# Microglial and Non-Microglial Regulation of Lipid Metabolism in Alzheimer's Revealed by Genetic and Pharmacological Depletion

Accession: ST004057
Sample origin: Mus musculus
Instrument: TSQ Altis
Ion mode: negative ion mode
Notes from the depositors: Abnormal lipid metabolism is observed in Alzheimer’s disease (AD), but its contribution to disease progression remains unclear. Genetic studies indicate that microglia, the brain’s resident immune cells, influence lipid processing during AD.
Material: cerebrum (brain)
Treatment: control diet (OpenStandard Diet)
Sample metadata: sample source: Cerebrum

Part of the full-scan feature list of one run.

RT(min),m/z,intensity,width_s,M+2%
0.40,819.0,4.3e4,4,-
0.40,916.8,4.3e4,10,-
0.40,970.6,4.2e4,8,-
0.40,912.6,4.2e4,8,-
0.40,804.0,4.2e4,16,-
0.40,985.3,4.1e4,10,-
0.40,941.0,3.6e4,10,-
0.40,807.2,3.6e4,14,-
0.40,999.5,2.6e4,8,-
0.41,686.2,9.0e4,4,-
0.41,676.7,7.7e4,18,-
0.41,665.7,6.9e4,10,-
0.41,601.7,6.9e4,15,-
0.41,711.8,6.6e4,6,-
0.41,611.6,6.5e4,9,-
0.41,632.5,5.8e4,11,-
0.41,778.1,5.4e4,12,-
0.41,838.8,5.3e4,4,-
0.41,621.6,5.2e4,6,-
0.41,628.8,5.0e4,14,-
0.41,661.9,4.9e4,8,-
0.41,633.6,4.9e4,3,-
0.41,697.6,4.8e4,18,-
0.41,931.6,4.6e4,8,-
0.41,695.9,4.5e4,12,-
0.41,715.9,4.5e4,11,-
0.41,937.2,4.3e4,8,-
0.41,919.3,4.3e4,16,-
0.41,982.2,4.3e4,9,-
0.41,784.5,4.2e4,13,-
0.41,896.0,4.2e4,8,-
0.41,934.3,4.1e4,10,-
0.41,926.3,3.9e4,6,-
0.41,961.0,3.6e4,6,-
0.41,900.9,2.8e4,10,-
0.43,719.7,8.1e4,12,-
0.43,891.6,7.7e4,5,-
0.43,691.9,7.5e4,12,-
0.43,640.1,7.3e4,5,-
0.43,900.4,7.0e4,6,-
0.43,689.5,6.9e4,14,-
0.43,763.8,6.8e4,15,-
0.43,650.8,6.8e4,9,-
0.43,898.4,6.7e4,5,-
0.43,648.8,6.5e4,18,-
0.43,602.7,6.5e4,26,-
0.43,666.8,6.2e4,17,-
0.43,649.5,6.1e4,16,-
0.43,894.1,5.7e4,7,-
0.43,915.2,5.6e4,5,-
0.43,638.8,5.6e4,10,-
0.43,641.7,5.6e4,14,-
0.43,690.9,5.5e4,6,-
0.43,627.9,5.4e4,17,-
0.43,761.1,5.0e4,17,-
0.43,939.5,4.9e4,7,-
0.43,635.8,4.8e4,17,-
0.43,910.2,4.8e4,6,-
0.43,950.5,4.8e4,7,-
0.43,944.3,4.8e4,18,-
0.43,913.5,4.7e4,14,-
0.43,706.1,4.7e4,12,-
0.43,897.3,4.7e4,10,-
0.43,999.1,4.7e4,19,-
0.43,921.3,4.6e4,17,-
0.43,952.2,4.0e4,14,-
0.43,936.3,3.8e4,6,-
0.43,979.6,3.8e4,18,-
0.43,917.4,3.5e4,13,-
0.43,989.0,3.3e4,10,-
0.44,774.6,2.5e5,4,-
0.44,766.5,2.3e5,4,-
0.44,750.7,1.9e5,2,-
0.44,760.4,8.3e4,13,-
0.44,833.8,7.1e4,13,-
0.44,725.4,7.1e4,6,-
0.44,656.9,7.0e4,21,-
0.44,734.4,6.7e4,7,-
0.44,820.3,6.6e4,6,-
0.44,603.9,6.5e4,18,-
0.44,851.7,5.8e4,11,-
0.44,741.1,5.7e4,11,-
0.44,652.9,5.5e4,21,-
0.44,660.8,5.3e4,14,-
0.44,696.4,5.3e4,12,-
0.44,906.3,5.2e4,16,-
0.44,909.3,5.1e4,6,-
0.44,831.9,5.1e4,10,-
0.44,815.1,5.0e4,14,-
0.44,781.9,5.0e4,16,-
0.44,692.4,4.8e4,7,-
0.44,991.4,4.5e4,10,-
0.44,856.0,4.4e4,25,-
0.44,905.2,4.1e4,16,-
0.44,865.7,3.9e4,10,-
0.44,934.9,3.3e4,10,-
0.45,833.5,2.3e5,6,-
0.45,721.9,8.2e4,9,-
0.45,694.0,8.2e4,6,-
0.45,806.6,7.4e4,10,-
0.45,658.7,6.7e4,18,-
0.45,610.9,6.3e4,22,-
0.45,651.7,6.2e4,14,-
0.45,800.6,5.9e4,6,-
0.45,653.9,5.8e4,22,-
0.45,644.4,5.7e4,8,-
0.45,827.6,5.6e4,22,-
0.45,639.6,5.2e4,3,-
0.45,918.4,5.1e4,20,-
0.45,777.7,5.0e4,6,-
0.45,704.5,4.8e4,16,-
0.45,851.2,4.6e4,8,-
0.45,991.9,4.1e4,6,-
0.45,870.9,3.8e4,8,-
0.45,948.8,3.4e4,13,-
0.45,995.8,3.2e4,9,-
0.47,790.6,1.2e6,2,-
0.47,726.5,3.1e5,3,-
0.47,818.6,8.7e4,5,-
0.47,759.6,8.4e4,8,-
0.47,720.6,7.9e4,25,-
0.47,605.0,7.3e4,10,-
0.47,730.9,6.9e4,17,-
0.47,757.9,6.4e4,3,-
0.47,725.6,6.1e4,5,-
0.47,853.7,5.2e4,6,-
0.47,737.7,5.1e4,4,-
0.47,783.3,4.9e4,16,-
0.47,682.6,4.7e4,5,-
0.47,647.2,4.7e4,10,-
0.47,997.5,4.4e4,8,-
0.47,952.9,4.3e4,5,-
0.47,969.9,4.1e4,13,-
0.47,926.7,4.0e4,10,-
0.47,981.3,3.1e4,23,-
0.48,739.5,7.3e4,6,-
0.48,625.9,7.0e4,17,-
0.48,762.0,6.9e4,14,-
0.48,634.9,6.5e4,17,-
0.48,620.8,6.2e4,17,-
0.48,775.2,6.2e4,15,-
0.48,962.2,6.2e4,3,-
0.48,731.5,5.8e4,26,-
0.48,784.1,5.7e4,14,-
0.48,771.9,5.7e4,10,-
0.48,657.7,5.5e4,18,-
0.48,609.7,5.4e4,9,-
0.48,935.6,5.4e4,11,-
0.48,713.5,5.2e4,16,-
0.48,634.0,5.1e4,6,-
0.48,733.1,4.9e4,9,-
0.48,942.2,4.5e4,14,-
0.48,949.8,4.3e4,4,-
0.48,946.2,4.2e4,10,-
0.48,986.2,3.9e4,4,-
0.48,899.4,3.7e4,14,-
0.48,995.1,3.6e4,6,-
0.48,939.9,3.4e4,18,-
0.48,951.8,3.1e4,7,-
0.49,974.7,1.6e5,5,-
0.49,789.8,8.2e4,4,-
0.49,612.0,8.2e4,6,-
0.49,699.8,7.8e4,3,-
0.49,608.6,6.9e4,12,-
0.49,633.3,6.9e4,5,-
0.49,745.9,6.8e4,18,-
0.49,717.1,6.4e4,12,-
0.49,643.2,5.7e4,24,-
0.49,709.1,5.6e4,12,-
0.49,871.4,5.6e4,6,-
0.49,703.0,5.5e4,14,-
0.49,680.2,5.1e4,22,-
0.49,618.1,5.1e4,10,-
0.49,842.0,4.9e4,7,-
0.49,971.5,4.9e4,18,-
0.49,940.4,4.7e4,22,-
0.49,908.4,4.6e4,7,-
0.49,943.9,4.4e4,10,-
0.49,882.1,4.1e4,3,-
0.49,968.1,3.9e4,8,-
0.51,719.1,6.6e4,18,-
0.51,736.0,6.4e4,19,-
0.51,712.6,6.4e4,10,-
0.51,669.1,6.3e4,20,-
0.51,665.0,6.2e4,32,-
0.51,993.3,5.1e4,10,-
0.51,781.3,5.0e4,6,-
0.51,652.1,5.0e4,17,-
0.51,805.9,4.9e4,6,-
0.51,895.3,4.8e4,10,-
0.51,946.7,4.7e4,7,-
0.51,671.5,4.6e4,12,-
0.51,607.4,4.5e4,8,-
0.51,924.0,4.4e4,11,-
0.51,631.5,4.3e4,10,-
0.51,986.9,4.1e4,5,-
0.51,931.9,3.8e4,11,-
0.51,966.7,3.4e4,9,-
0.51,990.9,3.2e4,18,-
0.51,930.4,3.0e4,10,-
